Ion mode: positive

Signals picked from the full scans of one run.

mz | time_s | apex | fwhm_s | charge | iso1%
358.838 | 47 | 1.6e2 | 3 | - | -
626.696 | 47 | 1.5e2 | 2 | - | -
610.723 | 47 | 1.4e2 | 3 | - | -
778.646 | 47 | 1.3e2 | 3 | - | -
612.720 | 47 | 1.2e2 | 3 | - | -
696.680 | 47 | 9.9e1 | 3 | - | -
864.614 | 47 | 9.7e1 | 3 | - | -
543.741 | 47 | 7.3e1 | 3 | - | -
1098.522 | 47 | 6.8e1 | 3 | - | -
1014.555 | 47 | 6.4e1 | 2 | - | -
1200.471 | 47 | 6.2e1 | 3 | - | -
376.812 | 47 | 5.9e1 | 3 | - | -
290.845 | 47 | 2.6e3 | 3 | - | -
206.880 | 47 | 1.6e3 | 3 | - | -
122.922 | 47 | 1.0e3 | 3 | - | -
542.731 | 47 | 9.8e2 | 3 | - | -
292.848 | 47 | 8.5e2 | 3 | - | -
458.771 | 47 | 8.3e2 | 3 | - | -
544.731 | 47 | 5.6e2 | 4 | - | -
208.885 | 47 | 4.8e2 | 3 | - | -
124.924 | 47 | 2.2e2 | 3 | - | -
374.813 | 47 | 1.6e2 | 2 | - | -
694.683 | 47 | 1.6e2 | 3 | - | -
444.796 | 47 | 1.5e2 | 3 | - | -
710.658 | 47 | 1.3e2 | 3 | - | -
862.609 | 47 | 1.2e2 | 3 | - | -
291.854 | 47 | 1.1e2 | 3 | - | -
794.618 | 47 | 1.1e2 | 3 | - | -
448.754 | 47 | 7.8e1 | 2 | - | -
207.894 | 47 | 6.2e1 | 2 | - | -
380.769 | 48 | 1.8e2 | 2 | - | -
185.033 | 49 | 1.1e3 | 2 | - | -
171.019 | 49 | 2.5e2 | 2 | - | -
175.120 | 49 | 2.3e2 | 2 | - | -
133.061 | 49 | 1.5e2 | 4 | - | -
222.030 | 49 | 1.5e2 | 2 | - | -
105.113 | 49 | 1.2e2 | 2 | - | -
147.074 | 50 | 7.8e2 | 3 | - | -
104.101 | 50 | 5.9e2 | 3 | - | -
130.045 | 50 | 5.7e2 | 4 | - | -
174.892 | 50 | 1.8e2 | 3 | - | -
184.074 | 50 | 1.6e2 | 3 | - | -
305.136 | 50 | 1.2e2 | 4 | - | -
131.056 | 50 | 6.0e1 | 4 | - | -
148.059 | 51 | 5.1e2 | 3 | - | -
104.070 | 51 | 1.8e2 | 3 | - | -
102.056 | 51 | 1.1e2 | 3 | - | -
219.028 | 52 | 1.1e2 | 4 | - | -
118.088 | 52 | 6.6e1 | 2 | - | -
455.118 | 53 | 5.0e2 | 3 | - | -
138.055 | 54 | 1.3e2 | 3 | - | -
293.063 | 55 | 6.1e2 | 2 | - | -
263.017 | 55 | 3.0e2 | 7 | - | -
161.094 | 55 | 7.7e1 | 4 | - | -
543.134 | 56 | 7.2e2 | 3 | 1 | 24
325.113 | 56 | 6.4e2 | 2 | - | -
383.081 | 56 | 4.9e2 | 6 | 1 | 17
365.106 | 56 | 4.8e2 | 6 | 1 | 15
145.050 | 56 | 2.2e2 | 3 | - | -
489.195 | 56 | 1.4e2 | 4 | - | -
163.060 | 56 | 1.2e2 | 2 | - | -
1407.432 | 56 | 1.0e2 | 3 | - | -
271.086 | 56 | 6.3e1 | 3 | - | -
276.120 | 57 | 4.3e2 | 4 | - | -
127.039 | 57 | 2.8e2 | 3 | - | -
490.180 | 57 | 1.5e2 | 4 | - | -
1065.324 | 57 | 1.5e2 | 3 | 1 | 38
123.056 | 57 | 1.3e2 | 2 | - | -
712.198 | 57 | 9.9e1 | 2 | - | -
541.135 | 57 | 8.8e1 | 3 | - | -
366.115 | 57 | 7.4e1 | 5 | - | -
883.252 | 57 | 6.8e1 | 3 | - | -
723.202 | 57 | 2.8e2 | 4 | 1 | 30
738.156 | 57 | 1.9e2 | 4 | 1 | 55
348.072 | 57 | 1.8e2 | 2 | - | -
147.077 | 57 | 1.6e2 | 7 | - | -
484.117 | 57 | 1.2e2 | 2 | - | -
514.131 | 57 | 1.1e2 | 3 | - | -
277.115 | 57 | 1.1e2 | 3 | - | -
476.164 | 57 | 8.5e1 | 4 | - | -
558.093 | 57 | 6.7e1 | 3 | 1 | 38
396.037 | 58 | 9.1e1 | 7 | - | -
576.093 | 58 | 8.4e1 | 4 | 1 | 39
275.996 | 58 | 6.6e1 | 8 | - | -
517.008 | 60 | 7.5e1 | 5 | - | -
460.205 | 60 | 6.6e1 | 3 | - | -
118.086 | 61 | 8.2e1 | 4 | - | -
118.088 | 61 | 8.0e1 | 7 | - | -
185.006 | 65 | 8.4e1 | 8 | - | -
277.975 | 66 | 9.3e1 | 4 | - | -
348.073 | 78 | 2.1e2 | 4 | - | -
161.093 | 79 | 9.1e1 | 2 | - | -
185.007 | 80 | 2.6e2 | 6 | 1 | 10
150.058 | 85 | 1.5e2 | 4 | - | -
133.032 | 85 | 9.4e1 | 5 | - | -
169.013 | 89 | 3.2e2 | 3 | - | -
242.992 | 89 | 1.5e2 | 3 | - | -
462.978 | 89 | 1.3e2 | 3 | - | -
449.980 | 89 | 1.3e2 | 2 | - | -
113.024 | 89 | 1.0e2 | 3 | 1 | 5
143.035 | 89 | 8.5e1 | 3 | - | -
125.023 | 89 | 7.8e1 | 3 | - | -
185.010 | 89 | 7.7e1 | 5 | - | -
227.021 | 89 | 7.7e1 | 3 | - | -
141.019 | 89 | 7.1e1 | 4 | - | -
337.091 | 89 | 3.2e2 | 3 | 2 | 25
405.982 | 89 | 7.3e1 | 3 | - | -
222.063 | 89 | 6.9e1 | 5 | - | -
338.096 | 89 | 6.8e1 | 5 | - | -
393.984 | 90 | 3.0e2 | 3 | - | -
437.974 | 90 | 2.5e2 | 3 | - | -
129.018 | 90 | 2.4e2 | 4 | - | -
139.002 | 90 | 2.2e2 | 4 | - | -
438.984 | 90 | 2.4e2 | 4 | - | -
111.009 | 90 | 8.0e1 | 4 | - | -
130.050 | 95 | 9.5e1 | 6 | - | -
141.960 | 102 | 7.2e1 | 22 | - | -
322.087 | 109 | 1.9e2 | 5 | 2 | 34
330.065 | 109 | 6.1e1 | 4 | - | -
113.034 | 110 | 3.2e2 | 3 | - | -
542.059 | 110 | 9.9e1 | 3 | - | -
245.078 | 110 | 9.3e1 | 3 | - | -
183.086 | 112 | 9.3e1 | 3 | - | -
165.053 | 113 | 4.4e2 | 3 | - | -
307.080 | 113 | 2.9e2 | 4 | 2 | 27
136.075 | 113 | 2.1e2 | 4 | - | -
613.161 | 113 | 1.9e2 | 4 | 1 | 29
484.123 | 113 | 8.9e1 | 4 | - | -
147.044 | 113 | 8.8e1 | 3 | - | -
123.045 | 113 | 8.6e1 | 2 | - | -
308.085 | 113 | 7.6e1 | 3 | - | -
408.002 | 113 | 1.7e2 | 2 | - | -
101.023 | 113 | 1.7e2 | 3 | - | -
289.975 | 113 | 1.1e2 | 3 | - | -
346.057 | 114 | 7.7e1 | 3 | - | -
348.071 | 117 | 2.9e2 | 3 | - | -
136.060 | 119 | 4.5e2 | 2 | - | -
269.110 | 119 | 4.5e2 | 3 | - | -
132.097 | 123 | 5.1e2 | 3 | - | -
152.056 | 123 | 3.5e2 | 3 | - | -
284.100 | 123 | 2.0e2 | 2 | - | -
334.160 | 127 | 6.7e1 | 4 | - | -
141.959 | 130 | 7.0e1 | 10 | 1 | 12
158.963 | 132 | 7.0e1 | 23 | - | -
374.110 | 142 | 9.4e1 | 3 | - | -
121.087 | 153 | 7.7e1 | 4 | - | -
120.079 | 154 | 4.3e2 | 3 | - | -
384.122 | 159 | 6.4e1 | 3 | - | -
220.121 | 163 | 1.9e2 | 3 | - | -
219.135 | 164 | 9.5e1 | 4 | - | -
219.050 | 171 | 8.2e1 | 4 | - | -
219.054 | 171 | 7.5e1 | 3 | - | -
141.961 | 179 | 6.9e1 | 51 | - | -
298.100 | 182 | 8.0e1 | 3 | - | -
235.144 | 186 | 1.7e2 | 2 | - | -
189.074 | 192 | 1.0e2 | 3 | - | -
205.097 | 192 | 2.7e2 | 3 | 1 | 14
353.093 | 193 | 9.2e1 | 2 | - | -
207.067 | 193 | 6.3e1 | 4 | - | -
231.172 | 201 | 9.9e1 | 3 | - | -
177.054 | 202 | 2.4e2 | 4 | - | -
158.963 | 207 | 9.7e1 | 102 | - | -
177.055 | 213 | 1.0e2 | 4 | - | -
438.193 | 214 | 7.3e1 | 3 | - | -
581.151 | 216 | 1.5e3 | 3 | 1 | 29
325.110 | 220 | 7.7e1 | 3 | 1 | 22
595.165 | 227 | 9.3e1 | 3 | - | -
563.141 | 228 | 9.3e1 | 3 | 1 | 38
634.074 | 228 | 6.4e1 | 3 | - | -
580.143 | 228 | 1.3e2 | 4 | - | -
608.107 | 228 | 8.2e1 | 4 | 2 | 40
579.138 | 228 | 7.6e1 | 5 | - | -
581.146 | 229 | 4.9e3 | 3 | 1 | 39
584.172 | 229 | 9.3e1 | 3 | - | -
141.961 | 231 | 5.9e1 | 14 | - | -
245.185 | 231 | 8.1e1 | 3 | - | -
565.154 | 233 | 2.5e3 | 3 | 1 | 30
233.086 | 234 | 8.0e1 | 3 | - | -
611.161 | 236 | 3.7e3 | 3 | 1 | 28
664.074 | 236 | 1.0e2 | 4 | - | -
449.114 | 236 | 9.4e1 | 2 | - | -
113.965 | 239 | 6.9e1 | 119 | - | -
595.170 | 240 | 1.0e2 | 4 | - | -
245.190 | 244 | 8.2e1 | 5 | - | -
566.160 | 244 | 2.8e3 | 3 | 1 | 22
547.147 | 244 | 2.3e2 | 3 | 1 | 36
1129.305 | 244 | 1.3e2 | 3 | - | -
1182.220 | 244 | 1.1e2 | 3 | 1 | 89
1694.479 | 244 | 8.4e1 | 2 | - | -
665.083 | 244 | 6.5e1 | 3 | 1 | 23
587.148 | 244 | 5.9e1 | 4 | - | -
664.074 | 245 | 6.9e1 | 4 | - | -
339.077 | 246 | 2.0e2 | 3 | - | -
449.109 | 247 | 5.6e2 | 3 | 1 | 26
158.965 | 248 | 8.4e1 | 10 | - | -
565.154 | 250 | 3.0e3 | 5 | 1 | 27
551.142 | 251 | 7.4e2 | 3 | 1 | 27
547.150 | 251 | 8.7e1 | 5 | 1 | 36
535.151 | 252 | 1.7e2 | 3 | 1 | 30
141.961 | 253 | 7.1e1 | 32 | - | -
463.124 | 254 | 7.4e2 | 4 | 1 | 26
158.962 | 254 | 8.8e1 | 14 | - | -
236.185 | 255 | 2.7e2 | 4 | - | -
464.134 | 255 | 1.6e2 | 4 | 1 | 22
433.115 | 257 | 2.2e2 | 3 | - | -
648.084 | 257 | 1.9e2 | 3 | - | -
649.091 | 257 | 1.4e2 | 4 | 1 | 36
1242.235 | 257 | 8.8e1 | 3 | 1 | 96
596.172 | 258 | 2.0e3 | 3 | 1 | 24
535.149 | 261 | 1.1e2 | 3 | - | -
179.073 | 263 | 1.4e2 | 3 | - | -
586.254 | 263 | 1.2e2 | 3 | - | -
385.168 | 263 | 1.1e2 | 2 | - | -
565.163 | 263 | 1.0e2 | 4 | - | -
197.082 | 263 | 1.0e2 | 2 | - | -
533.201 | 263 | 8.9e1 | 5 | 1 | 28
568.220 | 263 | 6.9e1 | 3 | - | -
105.036 | 263 | 6.9e1 | 3 | - | -
757.206 | 264 | 4.0e2 | 3 | 1 | 42
401.163 | 264 | 1.9e2 | 2 | - | -
626.183 | 265 | 1.9e3 | 3 | 1 | 24
787.214 | 265 | 5.3e2 | 4 | 1 | 44
678.092 | 265 | 1.3e2 | 4 | - | -
679.102 | 265 | 1.1e2 | 3 | - | -
463.126 | 265 | 1.1e2 | 3 | - | -
482.243 | 265 | 7.9e1 | 3 | - | -
535.140 | 267 | 3.8e3 | 3 | 1 | 31
517.138 | 267 | 7.6e1 | 4 | - | -
480.232 | 267 | 6.5e1 | 3 | - | -
634.067 | 267 | 6.0e1 | 4 | - | -
565.159 | 273 | 3.7e2 | 5 | 1 | 42
141.964 | 273 | 6.2e1 | 9 | - | -
433.116 | 273 | 1.6e2 | 2 | - | -
346.215 | 274 | 1.3e2 | 3 | - | -
609.185 | 274 | 7.7e1 | 4 | - | -
311.132 | 279 | 8.3e1 | 3 | - | -
341.146 | 279 | 6.0e1 | 3 | - | -
504.196 | 280 | 6.0e1 | 3 | - | -
447.127 | 282 | 1.5e3 | 3 | - | -
448.136 | 282 | 3.7e2 | 3 | - | -
429.122 | 282 | 1.8e2 | 3 | 1 | 21
463.124 | 283 | 1.3e2 | 3 | - | -
449.114 | 284 | 2.0e2 | 2 | - | -
158.963 | 284 | 9.9e1 | 31 | - | -
669.168 | 285 | 4.4e2 | 3 | 1 | 32
801.228 | 291 | 1.5e3 | 3 | 1 | 38
477.137 | 291 | 1.8e3 | 4 | 1 | 27
741.205 | 292 | 6.9e2 | 3 | 1 | 40
331.085 | 292 | 2.4e2 | 4 | 1 | 17
565.162 | 292 | 1.9e2 | 4 | 1 | 33
493.137 | 292 | 2.3e2 | 3 | 1 | 26
771.217 | 293 | 2.3e3 | 4 | 1 | 38
347.082 | 294 | 6.3e1 | 4 | - | -
360.231 | 295 | 1.8e2 | 3 | 1 | 26
595.168 | 300 | 2.2e2 | 3 | - | -
639.195 | 302 | 4.1e2 | 2 | 1 | 38
609.182 | 304 | 1.0e2 | 3 | - | -
577.158 | 306 | 3.0e2 | 5 | 1 | 27
639.192 | 311 | 6.6e1 | 5 | - | -
875.228 | 315 | 1.3e2 | 3 | 1 | 47
588.078 | 317 | 6.9e1 | 5 | - | -
493.127 | 318 | 3.3e3 | 3 | 1 | 30
985.267 | 318 | 4.5e2 | 3 | 1 | 46
495.145 | 318 | 2.4e2 | 4 | - | -
331.085 | 318 | 6.6e1 | 2 | - | -
592.058 | 318 | 6.3e1 | 4 | - | -
1039.180 | 318 | 6.0e1 | 3 | 1 | 71
463.125 | 319 | 2.5e2 | 3 | - | -
464.134 | 320 | 7.2e1 | 3 | - | -
214.180 | 320 | 6.7e1 | 3 | - | -
158.963 | 324 | 1.1e2 | 78 | - | -
158.964 | 330 | 1.1e2 | 7 | 1 | 16
493.135 | 331 | 3.0e2 | 4 | 1 | 27
689.210 | 332 | 3.5e2 | 4 | 1 | 36
719.225 | 332 | 1.5e2 | 4 | - | -
720.214 | 332 | 6.6e1 | 4 | - | -
659.199 | 338 | 8.7e1 | 3 | - | -
141.961 | 341 | 8.1e1 | 71 | - | -
689.212 | 343 | 4.8e2 | 3 | 1 | 33
579.135 | 343 | 8.7e2 | 3 | 1 | 28
745.210 | 350 | 5.9e1 | 4 | - | -
113.966 | 351 | 7.3e1 | 90 | - | -
775.213 | 354 | 2.0e2 | 3 | 1 | 38
745.202 | 359 | 8.5e1 | 4 | - | -
699.187 | 363 | 6.6e1 | 4 | - | -
775.212 | 364 | 3.0e2 | 3 | 1 | 44
128.954 | 367 | 6.6e1 | 14 | - | -
128.954 | 378 | 6.3e1 | 13 | - | -
301.255 | 380 | 6.2e1 | 3 | - | -
128.952 | 391 | 6.3e1 | 16 | - | -
130.968 | 397 | 6.7e1 | 94 | - | -
158.961 | 401 | 1.3e2 | 5 | - | -
158.961 | 413 | 1.3e2 | 10 | - | -
331.084 | 425 | 2.9e2 | 3 | - | -
111.019 | 425 | 8.6e1 | 98 | - | -
527.158 | 426 | 1.0e2 | 4 | - | -
275.200 | 429 | 5.5e2 | 4 | - | -
293.213 | 429 | 3.6e2 | 4 | 1 | 20
710.377 | 429 | 3.2e2 | 3 | 1 | 61
364.136 | 429 | 1.9e2 | 3 | - | -
195.138 | 429 | 1.7e2 | 4 | - | -
713.382 | 429 | 9.5e1 | 2 | 1 | 42
266.064 | 429 | 8.4e1 | 5 | - | -
149.135 | 429 | 6.1e1 | 4 | - | -
351.218 | 430 | 2.1e2 | 4 | - | -
527.159 | 438 | 7.9e1 | 3 | - | -
141.961 | 448 | 1.0e2 | 312 | - | -
128.954 | 451 | 6.1e1 | 56 | - | -
307.088 | 455 | 1.3e2 | 3 | - | -
266.063 | 455 | 1.1e2 | 4 | - | -
295.229 | 455 | 3.4e2 | 4 | 1 | 24
195.139 | 455 | 2.5e2 | 4 | 1 | 14
715.411 | 455 | 2.4e2 | 3 | 1 | 34
277.221 | 455 | 2.4e2 | 4 | - | -
353.232 | 455 | 2.2e2 | 4 | - | -
366.156 | 455 | 1.1e2 | 4 | - | -
385.171 | 455 | 1.0e2 | 4 | 1 | 25
149.133 | 455 | 8.3e1 | 4 | - | -
714.402 | 456 | 3.1e2 | 4 | - | -
179.143 | 461 | 2.9e2 | 3 | - | -
161.132 | 461 | 2.0e2 | 5 | - | -
482.238 | 462 | 1.7e2 | 3 | - | -
238.067 | 462 | 1.2e2 | 4 | - | -
269.090 | 462 | 1.0e2 | 2 | - | -
197.154 | 462 | 9.4e1 | 3 | - | -
279.096 | 462 | 9.3e1 | 5 | - | -
128.952 | 487 | 6.0e1 | 5 | - | -
186.960 | 487 | 6.1e1 | 32 | - | -
113.968 | 488 | 7.6e1 | 6 | - | -
158.963 | 495 | 1.4e2 | 244 | - | -
113.966 | 503 | 8.3e1 | 191 | - | -
128.953 | 512 | 6.5e1 | 24 | - | -
113.964 | 526 | 6.2e1 | 5 | - | -
130.968 | 542 | 5.9e1 | 32 | - | -
466.226 | 546 | 9.1e1 | 4 | - | -
387.180 | 547 | 9.5e2 | 4 | 1 | 28
432.243 | 547 | 2.1e2 | 6 | 1 | 26
404.212 | 547 | 1.4e2 | 4 | 1 | 27
105.071 | 547 | 1.3e2 | 5 | 1 | 12
409.163 | 547 | 1.1e2 | 4 | - | -
121.066 | 547 | 1.1e2 | 4 | - | -
474.257 | 547 | 1.0e2 | 5 | - | -
486.106 | 547 | 6.6e1 | 5 | 1 | 51
474.248 | 547 | 1.1e2 | 6 | - | -
418.227 | 547 | 1.1e2 | 7 | 1 | 37
409.169 | 548 | 1.1e2 | 5 | - | -
113.966 | 559 | 7.6e1 | 63 | - | -
158.964 | 610 | 1.1e2 | 32 | - | -
353.272 | 621 | 2.0e2 | 5 | 1 | 24
730.291 | 621 | 8.9e1 | 4 | - | -
694.407 | 621 | 8.1e1 | 5 | 1 | 34
497.314 | 621 | 7.6e1 | 6 | - | -
699.364 | 621 | 7.1e1 | 4 | - | -
659.365 | 621 | 7.1e1 | 3 | - | -
518.327 | 631 | 1.8e2 | 7 | - | -
367.153 | 636 | 5.9e1 | 5 | - | -
694.407 | 637 | 1.3e2 | 4 | 1 | 43
353.271 | 637 | 3.0e2 | 5 | - | -
730.292 | 637 | 1.3e2 | 2 | 1 | 56
699.360 | 637 | 1.1e2 | 3 | 1 | 37
476.280 | 642 | 1.3e2 | 5 | 1 | 25
518.330 | 645 | 2.4e2 | 4 | 1 | 28
158.963 | 647 | 8.9e1 | 64 | - | -
113.966 | 650 | 7.0e1 | 60 | - | -
277.218 | 660 | 3.7e2 | 3 | - | -
278.225 | 660 | 7.1e1 | 7 | - | -
141.962 | 667 | 8.3e1 | 47 | - | -
333.243 | 671 | 7.6e1 | 5 | - | -
478.298 | 675 | 1.6e2 | 6 | - | -
520.343 | 678 | 4.8e2 | 5 | 1 | 33
633.203 | 681 | 5.9e1 | 5 | - | -
579.289 | 681 | 1.4e2 | 6 | - | -
522.287 | 684 | 6.5e1 | 4 | - | -
113.967 | 687 | 6.3e1 | 26 | - | -
478.297 | 691 | 3.2e2 | 5 | 1 | 30
487.252 | 692 | 6.4e1 | 3 | - | -
335.262 | 693 | 1.0e2 | 7 | - | -
520.342 | 694 | 7.1e2 | 6 | 1 | 31
353.271 | 699 | 1.6e2 | 6 | - | -
579.291 | 699 | 7.1e1 | 5 | - | -
141.963 | 702 | 8.5e1 | 23 | - | -
113.965 | 703 | 6.0e1 | 20 | 1 | 8
141.959 | 707 | 7.3e1 | 3 | - | -
279.237 | 708 | 9.4e1 | 6 | - | -
158.963 | 714 | 6.1e1 | 9 | - | -
158.966 | 718 | 6.0e1 | 7 | - | -
484.388 | 723 | 9.0e1 | 5 | - | -
445.319 | 724 | 8.0e1 | 5 | - | -
357.264 | 725 | 1.1e2 | 8 | - | -
380.332 | 725 | 8.8e1 | 4 | - | -
335.281 | 725 | 1.3e2 | 8 | - | -
410.354 | 725 | 6.9e1 | 8 | 1 | 26
335.287 | 726 | 1.3e2 | 4 | - | -
401.291 | 726 | 1.2e2 | 7 | - | -
424.367 | 726 | 6.8e1 | 9 | 1 | 40
366.330 | 726 | 6.3e1 | 8 | - | -
454.300 | 729 | 6.8e1 | 5 | - | -
141.964 | 731 | 7.1e1 | 7 | - | -
496.344 | 732 | 2.8e2 | 6 | 1 | 29
139.990 | 732 | 6.1e1 | 9 | - | -
